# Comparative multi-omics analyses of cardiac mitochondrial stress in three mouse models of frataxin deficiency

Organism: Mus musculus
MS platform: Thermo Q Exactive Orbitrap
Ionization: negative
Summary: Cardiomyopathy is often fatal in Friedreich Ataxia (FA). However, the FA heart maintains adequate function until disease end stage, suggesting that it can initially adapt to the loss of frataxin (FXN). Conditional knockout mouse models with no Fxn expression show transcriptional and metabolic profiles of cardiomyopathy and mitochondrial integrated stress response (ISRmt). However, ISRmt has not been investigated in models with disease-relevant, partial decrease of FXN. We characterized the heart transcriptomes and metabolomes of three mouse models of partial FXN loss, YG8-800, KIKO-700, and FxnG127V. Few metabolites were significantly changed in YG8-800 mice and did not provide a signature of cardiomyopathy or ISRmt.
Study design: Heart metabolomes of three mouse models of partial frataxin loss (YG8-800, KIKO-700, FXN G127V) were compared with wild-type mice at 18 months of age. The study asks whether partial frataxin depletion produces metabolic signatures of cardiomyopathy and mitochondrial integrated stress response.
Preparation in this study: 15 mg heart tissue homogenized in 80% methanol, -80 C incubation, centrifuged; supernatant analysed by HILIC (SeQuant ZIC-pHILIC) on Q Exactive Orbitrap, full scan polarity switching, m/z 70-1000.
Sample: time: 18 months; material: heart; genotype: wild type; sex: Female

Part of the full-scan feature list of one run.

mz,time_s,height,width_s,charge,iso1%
542.114,665,9.4e4,15,-,-
346.096,665,5.7e4,13,-,-
250.093,665,4.6e4,11,-,-
124.051,665,4.4e4,29,-,-
182.009,665,4.0e4,8,-,-
192.066,665,3.8e4,87,-,-
160.040,665,3.5e4,7,-,-
197.045,665,3.0e4,12,-,-
169.025,665,1.8e4,11,-,-
78.958,666,1.6e5,13,-,-
78.957,666,1.1e5,15,-,-
179.997,666,4.8e4,30,-,-
119.025,666,3.7e4,23,-,-
199.097,666,3.3e4,13,-,-
504.045,667,6.9e4,10,-,-
168.030,667,6.2e4,49,-,-
356.103,667,6.1e4,17,-,-
401.130,667,4.7e4,20,-,-
173.118,667,4.2e4,99,-,-
218.035,669,1.4e5,14,-,-
221.066,669,4.5e4,58,-,-
220.032,669,4.4e4,13,-,-
557.096,669,3.2e4,12,-,-
134.042,669,2.8e4,14,-,-
428.058,670,1.8e5,16,1,14
345.881,670,1.0e5,11,-,-
346.090,670,9.6e4,12,-,-
185.082,670,8.7e4,52,-,-
667.125,670,8.5e4,15,-,-
250.145,670,6.8e4,36,-,-
249.055,670,6.2e4,15,-,-
78.959,670,5.6e4,14,-,-
180.066,670,4.9e4,79,-,-
148.044,670,3.4e4,74,-,-
192.030,670,3.0e4,23,-,-
113.026,670,3.0e4,12,-,-
97.029,670,2.9e4,28,-,-
876.183,671,1.3e5,7,1,27
633.123,671,1.1e5,13,1,25
420.549,671,1.1e5,12,-,-
157.062,671,4.6e4,153,-,-
211.097,671,3.6e4,23,-,-
125.044,671,3.5e4,20,-,-
249.149,671,3.0e4,26,-,-
443.986,671,2.9e4,10,-,-
341.109,672,8.2e4,18,-,-
724.176,672,8.0e4,13,-,-
131.090,672,4.7e4,54,-,-
76.012,672,3.5e4,28,-,-
122.985,672,3.5e4,8,-,-
116.043,672,3.1e4,87,-,-
205.035,673,3.4e4,20,-,-
183.102,673,3.0e4,22,-,-
135.050,674,1.6e5,259,-,-
297.022,674,3.1e4,11,-,-
127.998,674,3.0e4,12,-,-
671.156,676,1.0e5,13,-,-
72.574,676,8.1e4,10,-,-
836.205,676,7.8e4,8,-,-
489.142,676,7.2e4,11,-,-
241.217,676,6.7e4,117,-,-
229.067,676,3.3e4,12,-,-
72.573,676,3.2e4,8,-,-
288.056,676,3.1e4,6,-,-
135.056,676,2.5e4,20,-,-
111.028,676,2.4e4,17,-,-
198.077,676,2.3e4,6,-,-
181.025,676,2.3e4,7,-,-
379.109,677,3.7e4,12,-,-
126.056,677,3.6e4,26,-,-
191.010,677,3.1e4,6,-,-
128.031,677,2.9e4,6,-,-
148.023,677,2.4e4,8,-,-
121.031,678,6.6e4,19,-,-
185.118,678,6.1e4,383,-,-
285.022,678,4.4e4,12,-,-
960.223,678,4.1e4,10,-,-
151.061,678,4.0e4,49,-,-
233.030,678,3.6e4,11,-,-
796.225,678,3.1e4,6,-,-
407.003,678,2.9e4,10,-,-
127.034,678,1.8e4,12,-,-
272.089,679,1.1e5,16,-,-
675.120,679,8.9e4,14,-,-
318.076,679,7.3e4,16,-,-
76.521,679,5.9e4,13,-,-
201.113,679,4.8e4,117,-,-
128.040,679,4.4e4,7,-,-
174.992,679,3.7e4,17,-,-
218.006,679,3.0e4,29,-,-
205.025,679,3.0e4,13,-,-
125.900,679,2.9e4,8,-,-
120.035,679,2.7e4,6,-,-
112.056,679,2.6e4,6,-,-
94.980,679,2.5e4,17,-,-
162.056,679,2.4e4,5,-,-
672.159,679,2.4e4,8,-,-
188.035,679,2.0e4,12,-,-
356.059,681,1.1e5,19,-,-
498.103,681,1.1e5,13,-,-
643.116,681,1.0e5,16,-,-
87.020,681,1.0e5,417,-,-
243.098,681,6.4e4,14,-,-
133.041,681,3.2e4,8,-,-
187.010,681,2.8e4,18,-,-
516.116,681,2.4e4,6,-,-
155.035,682,5.6e4,50,-,-
982.203,682,4.0e4,6,-,-
305.935,682,3.9e4,14,-,-
432.094,682,3.5e4,11,-,-
281.027,682,2.9e4,10,-,-
114.002,682,2.9e4,12,-,-
254.015,682,2.7e4,5,-,-
190.026,682,2.1e4,11,-,-
406.001,683,1.3e5,13,-,-
635.142,683,1.1e5,10,-,-
631.177,683,9.9e4,11,-,-
125.900,683,3.7e4,20,-,-
195.041,683,3.3e4,19,-,-
100.012,683,2.4e4,17,-,-
168.066,683,2.4e4,8,-,-
185.045,683,2.3e4,18,-,-
185.154,683,2.1e4,13,-,-
234.098,683,1.9e4,10,-,-
239.060,683,1.9e4,7,-,-
488.162,684,5.5e4,8,-,-
404.054,684,3.9e4,14,-,-
156.991,684,3.6e4,16,-,-
181.062,684,3.3e4,23,-,-
186.041,684,2.9e4,12,-,-
114.936,685,1.4e5,45,-,-
174.017,685,1.2e5,13,-,-
87.045,685,7.8e4,17,-,-
158.046,685,7.5e4,412,-,-
329.112,685,4.1e4,10,-,-
644.120,685,3.2e4,10,-,-
211.134,685,3.0e4,87,-,-
503.112,685,2.6e4,5,-,-
244.985,685,2.5e4,18,-,-
236.077,685,2.2e4,7,-,-
179.071,685,2.2e4,8,-,-
475.111,687,9.0e4,10,-,-
413.080,687,6.8e4,13,-,-
491.076,687,5.0e4,8,-,-
497.093,687,4.7e4,6,-,-
267.065,687,4.3e4,20,-,-
268.086,687,4.2e4,10,-,-
199.134,687,4.2e4,25,-,-
321.087,687,4.2e4,26,-,-
247.093,687,4.0e4,7,-,-
183.066,687,2.7e4,16,-,-
113.026,687,2.3e4,59,-,-
515.090,688,1.4e5,12,-,-
244.022,688,1.3e5,14,-,-
101.061,688,1.0e5,416,-,-
423.030,688,8.7e4,29,-,-
611.161,688,5.8e4,10,-,-
169.062,688,5.2e4,117,-,-
335.064,688,4.5e4,11,-,-
211.001,688,3.9e4,14,-,-
181.091,688,3.8e4,16,-,-
615.125,688,3.8e4,5,-,-
191.010,688,3.3e4,65,-,-
151.998,688,3.3e4,16,-,-
338.066,688,3.2e4,14,-,-
139.023,688,3.0e4,24,-,-
153.067,688,2.9e4,43,-,-
148.015,688,2.8e4,11,-,-
244.014,689,9.6e4,14,-,-
167.046,689,7.1e4,420,-,-
171.139,689,6.9e4,304,-,-
215.960,689,4.4e4,13,-,-
115.051,689,4.4e4,49,-,-
424.033,689,4.3e4,12,-,-
121.040,689,4.2e4,20,-,-
453.136,689,4.1e4,5,-,-
331.055,689,3.6e4,12,-,-
155.010,689,3.0e4,65,-,-
304.078,690,1.8e5,12,-,-
146.025,690,1.6e5,363,-,-
228.049,690,1.5e5,16,-,-
193.035,690,9.8e4,20,-,-
128.040,690,8.6e4,17,-,-
99.020,690,6.4e4,230,-,-
185.057,690,5.8e4,14,-,-
343.091,690,4.9e4,8,-,-
227.960,690,4.7e4,14,-,-
144.992,690,4.4e4,27,-,-
266.005,690,3.8e4,24,-,-
103.004,690,3.5e4,57,-,-
507.121,690,3.0e4,7,-,-
145.805,691,9.2e4,12,-,-
146.289,691,6.9e4,10,-,-
128.041,691,6.8e4,7,-,-
129.032,691,5.1e4,22,-,-
150.042,691,4.6e4,90,-,-
204.030,691,4.4e4,18,-,-
655.104,691,4.2e4,11,-,-
145.618,691,4.1e4,7,-,-
184.971,691,3.8e4,10,-,-
